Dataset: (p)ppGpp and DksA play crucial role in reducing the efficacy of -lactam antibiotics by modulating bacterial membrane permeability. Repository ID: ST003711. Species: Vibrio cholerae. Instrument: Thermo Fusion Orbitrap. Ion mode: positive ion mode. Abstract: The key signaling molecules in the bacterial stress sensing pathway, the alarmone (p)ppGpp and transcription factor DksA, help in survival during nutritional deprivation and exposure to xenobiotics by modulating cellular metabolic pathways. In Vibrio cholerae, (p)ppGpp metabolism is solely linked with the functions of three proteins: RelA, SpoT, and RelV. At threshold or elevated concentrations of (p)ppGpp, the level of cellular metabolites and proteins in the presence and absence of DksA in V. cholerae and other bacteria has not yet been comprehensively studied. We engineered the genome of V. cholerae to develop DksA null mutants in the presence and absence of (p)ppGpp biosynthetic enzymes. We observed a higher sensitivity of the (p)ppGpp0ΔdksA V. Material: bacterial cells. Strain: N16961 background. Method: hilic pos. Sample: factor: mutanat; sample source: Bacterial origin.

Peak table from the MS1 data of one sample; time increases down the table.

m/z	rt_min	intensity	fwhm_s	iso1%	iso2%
86.0602	3.58	6.9e3	32	-	-
293.0285	3.58	6.4e3	21	-	-
289.2374	3.58	5.7e3	78	-	-
325.1255	3.61	3.7e4	25	17	-
430.1568	3.61	2.0e4	9	-	-
144.0656	3.61	1.5e4	10	-	-
881.1611	3.61	1.3e4	21	-	-
189.0870	3.61	1.3e4	11	-	-
308.4786	3.61	1.2e4	23	-	-
136.9516	3.61	1.2e4	12	-	-
283.0674	3.61	1.1e4	21	-	-
270.2651	3.61	9.8e3	10	-	-
267.9192	3.61	9.6e3	23	-	-
342.1774	3.61	6.9e3	7	-	-
405.1267	3.61	6.1e3	7	-	-
227.0429	3.64	3.4e4	12	-	-
385.3426	3.64	2.8e4	11	23	-
328.1380	3.64	1.7e4	25	-	-
233.1496	3.67	5.7e4	11	-	-
536.1849	3.67	1.6e4	7	-	-
203.1390	3.67	5.2e3	9	-	-
800.1068	3.69	6.0e4	9	34	60
442.1195	3.69	4.1e4	11	-	-
298.1147	3.69	3.9e4	25	-	-
784.1330	3.69	2.0e4	7	-	-
574.1409	3.69	1.3e4	9	-	-
451.1435	3.69	9.5e3	7	-	-
167.0816	3.69	8.4e3	14	-	-
421.1342	3.69	7.4e3	7	-	-
532.0260	3.72	2.3e4	12	-	-
607.9560	3.72	2.0e4	9	-	-
480.0753	3.72	1.6e4	9	-	-
589.9847	3.72	1.5e4	12	-	-
496.0493	3.72	1.5e4	11	-	-
667.1015	3.72	1.3e4	11	-	-
591.9818	3.72	1.2e4	9	-	-
874.0390	3.72	1.1e4	7	-	-
423.1488	3.72	8.9e3	9	-	-
876.0366	3.72	8.0e3	7	-	-
605.9588	3.75	2.3e4	11	-	-
534.0233	3.75	1.3e4	11	-	-
516.0521	3.75	1.1e4	11	-	-
683.0756	3.75	1.0e4	12	-	-
681.8884	3.75	7.9e3	7	-	-
303.1663	3.75	7.4e3	12	-	-
679.8915	3.75	7.4e3	7	-	-
235.1904	3.75	5.6e3	48	-	-
604.7716	3.75	5.4e3	12	-	-
258.1700	3.78	5.7e4	11	14	-
260.1605	3.78	2.7e4	19	-	-
153.0407	3.78	2.0e4	21	-	-
336.0706	3.78	1.8e4	12	-	-
166.0723	3.78	1.0e4	21	-	-
568.0416	3.78	7.8e3	12	-	-
153.0538	3.81	6.9e4	21	-	-
210.1098	3.81	4.7e4	21	-	-
191.0096	3.81	3.6e4	19	-	-
472.9533	3.81	2.1e4	14	-	-
152.0793	3.81	9.7e3	12	-	-
152.0394	3.81	6.7e3	12	-	-
419.1535	3.81	6.1e3	12	-	-
226.0571	3.81	6.1e3	12	-	-
183.0625	3.84	7.6e4	21	8	-
411.8103	3.84	3.3e4	18	-	-
397.8336	3.84	2.7e4	16	-	-
210.0622	3.84	2.1e4	23	-	-
181.0469	3.84	1.6e4	21	-	-
566.0440	3.84	1.5e4	14	-	-
474.9505	3.84	1.5e4	16	-	-
339.8751	3.84	1.2e4	16	-	-
247.9713	3.84	1.2e4	16	-	-
257.9426	3.84	1.2e4	18	-	-
363.0440	3.84	1.1e4	9	-	-
471.7662	3.84	8.9e3	16	-	-
166.0360	3.84	8.4e3	19	-	-
638.7897	3.84	8.2e3	11	-	-
416.9920	3.84	7.5e3	7	-	-
241.9477	3.84	7.2e3	12	-	-
485.7430	3.84	7.0e3	11	-	-
377.8310	3.84	6.3e3	12	-	-
219.1340	3.84	5.6e3	23	-	-
413.8076	3.87	4.2e4	18	-	-
211.9945	3.87	3.9e4	18	-	-
325.0881	3.87	3.8e4	14	-	-
488.9272	3.87	3.1e4	16	-	-
154.0836	3.87	2.7e4	23	-	-
490.9245	3.87	2.5e4	16	-	-
248.0181	3.87	2.0e4	19	-	-
550.0701	3.87	1.8e4	16	-	-
627.1870	3.87	1.5e4	11	-	-
337.8777	3.87	1.4e4	18	-	-
156.0517	3.87	1.4e4	21	-	-
306.1170	3.87	1.3e4	14	-	-
399.8309	3.87	1.2e4	18	-	-
547.6959	3.87	1.1e4	16	-	-
197.1146	3.87	1.0e4	21	-	-
140.0568	3.87	1.0e4	19	-	-
563.6702	3.87	9.5e3	18	-	-
342.0592	3.87	8.0e3	11	-	-
202.0127	3.87	8.0e3	16	-	-
